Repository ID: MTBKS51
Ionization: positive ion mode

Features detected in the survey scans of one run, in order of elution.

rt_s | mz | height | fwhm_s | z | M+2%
984 | 495.462 | 7.5e1 | 4 | - | -
984 | 624.563 | 4.9e1 | 4 | - | -
984 | 922.718 | 3.9e1 | 4 | - | -
984 | 406.340 | 3.2e1 | 3 | - | -
985 | 571.477 | 1.1e2 | 16 | - | -
985 | 634.632 | 8.8e1 | 6 | - | -
985 | 391.300 | 7.9e1 | 6 | - | -
985 | 419.350 | 7.3e1 | 6 | - | -
985 | 676.673 | 5.8e1 | 8 | - | -
985 | 381.330 | 5.5e1 | 11 | - | -
985 | 511.395 | 4.6e1 | 4 | - | -
985 | 590.558 | 1.2e2 | 4 | - | -
985 | 335.280 | 1.0e2 | 5 | - | -
985 | 394.346 | 6.8e1 | 5 | - | -
985 | 617.483 | 6.4e1 | 7 | - | -
985 | 412.389 | 5.8e1 | 15 | - | -
985 | 382.347 | 5.1e1 | 4 | - | -
985 | 692.707 | 3.8e1 | 7 | - | -
985 | 536.174 | 3.8e1 | 4 | - | -
986 | 496.482 | 9.1e1 | 3 | - | -
986 | 546.493 | 8.6e1 | 5 | - | -
986 | 399.326 | 7.8e1 | 3 | - | -
986 | 497.478 | 7.6e1 | 6 | - | -
986 | 559.495 | 7.3e1 | 6 | - | -
986 | 511.496 | 7.3e1 | 4 | - | -
986 | 473.381 | 7.0e1 | 5 | - | -
986 | 555.450 | 6.7e1 | 4 | - | -
986 | 890.688 | 6.6e1 | 7 | 1 | -
986 | 897.613 | 5.9e1 | 6 | - | -
986 | 420.365 | 5.6e1 | 8 | - | -
986 | 349.292 | 5.5e1 | 10 | - | -
986 | 460.379 | 5.3e1 | 5 | - | -
986 | 407.345 | 4.5e1 | 5 | - | -
986 | 672.649 | 4.4e1 | 5 | - | -
986 | 666.694 | 4.2e1 | 7 | - | -
986 | 432.364 | 3.8e1 | 12 | - | -
986 | 555.574 | 3.2e1 | 4 | - | -
986 | 604.573 | 1.2e2 | 8 | - | -
986 | 551.531 | 1.0e2 | 6 | - | -
986 | 517.447 | 1.0e2 | 21 | - | -
